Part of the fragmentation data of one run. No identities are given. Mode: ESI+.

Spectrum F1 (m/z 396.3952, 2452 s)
Product m/z,INTENSITY
268.3218,1003
284.3178,731
308.3365,1088
311.2939,1256
312.1030,1125
323.3506,885
336.0769,3049
337.1472,3328
338.3640,1967
339.3422,2056
350.4300,2588
354.4028,875
355.1474,897
360.4104,1630
368.4160,1016
378.4403,10000
379.3319,7031
380.1861,817

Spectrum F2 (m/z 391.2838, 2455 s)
Product m/z,INTENSITY
71.0946,1447
113.0680,3201
148.9970,10000
167.0600,2169
261.0035,2207
279.1156,9907
373.3930,582

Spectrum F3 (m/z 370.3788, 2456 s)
Product m/z,INTENSITY
116.9679,2120
128.9532,330
195.0358,10000
268.9503,725
310.9962,436
328.0804,301
329.0080,337

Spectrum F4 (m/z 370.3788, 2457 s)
Product m/z,INTENSITY
195.1110,2374
285.0028,1874
286.0825,1190
295.1157,968
296.2332,787
300.3755,1725
310.1864,2537
311.0131,2073
313.2838,1062
314.3674,1450
325.3887,2795
326.7200,1608
329.1321,6274
334.3322,856
335.3695,1078
352.3711,10000
353.2902,8330
360.8243,751

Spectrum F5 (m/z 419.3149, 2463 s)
Product m/z,INTENSITY
71.0628,961
85.1071,2227
127.0575,7705
148.9568,665
261.1353,518
275.0793,10000
289.0992,322
293.1535,4785
401.2777,696

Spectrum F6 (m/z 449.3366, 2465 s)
Product m/z,INTENSITY
123.1209,575
267.7348,530
277.3246,541
323.0605,568
347.3773,728
355.3014,639
364.1311,522
365.0292,1038
389.2741,2223
391.2995,823
393.2622,779
405.7932,590
413.6699,1244
414.4542,517
419.4370,498
431.3719,10000
432.2173,5024
433.1757,1620

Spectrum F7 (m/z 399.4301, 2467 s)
Product m/z,INTENSITY
199.0677,1273
231.1506,377
255.1542,2090
273.2191,664
299.0996,10000
300.0899,427
339.1369,401
353.3740,336
381.2918,1731
382.2491,424

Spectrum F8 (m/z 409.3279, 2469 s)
Product m/z,INTENSITY
111.1517,3430
123.1205,5219
137.1550,3014
139.1539,2953
165.2124,3915
207.2316,4036
283.2221,2707
321.2561,2741
324.2889,4117
325.2466,2638
335.1584,3578
349.1264,9191
350.1355,4390
351.3683,7291
353.4141,3497
367.3026,4464
390.7900,10000
392.2582,6520

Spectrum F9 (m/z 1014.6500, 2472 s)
Product m/z,INTENSITY
492.6836,340
528.4701,10000
690.6017,2529
732.2510,598
814.3075,569
852.6571,3787
854.3867,450
884.6453,398
896.0627,344
898.6429,438
927.5504,410
929.7950,410
930.5098,560
931.1713,377
954.6792,683
971.0015,462
996.7736,983
1005.7489,694

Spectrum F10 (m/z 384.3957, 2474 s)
Product m/z,INTENSITY
103.0610,4129
175.0711,5281
296.2848,545
298.9101,711
307.2216,401
323.2949,10000
324.2150,1236
325.0451,883
326.2389,479
327.0802,513
337.1187,7070
338.2602,2576
340.1933,799
341.1693,412
354.3783,824
356.3438,967
366.2372,7102
367.2631,3982

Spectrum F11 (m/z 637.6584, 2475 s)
Product m/z,INTENSITY
326.3696,10000
327.1196,432
475.4047,442
525.4069,892
532.1105,340
552.2456,509
553.5172,444
577.6415,1100
579.4377,472
581.3563,4468
582.3243,674
594.2798,611
595.4728,310
602.1249,365
619.5759,1686
620.4713,1331
621.2127,367
629.1404,1318

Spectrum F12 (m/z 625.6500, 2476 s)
Product m/z,INTENSITY
312.2885,7593
313.3131,10000
314.3924,4810
343.2358,918
507.3784,643
540.3286,1004
541.2035,1691
551.2848,590
565.0695,869
565.9056,1227
567.5521,2615
569.3845,1447
582.0464,604
583.4403,1118
587.4611,990
590.0687,1617
607.6065,6060
608.5541,1415

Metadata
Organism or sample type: Homo sapiens
MS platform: LTQ Orbitrap Velos
Material: primary human airway epithelial cells
Treatment: mock infection
Method: lipidomics, positive mode, LTQ Orbitrap Velos, HSS T3 column
Time: 36 h
Extract: MPLEx chloroform/methanol, organic phase
Data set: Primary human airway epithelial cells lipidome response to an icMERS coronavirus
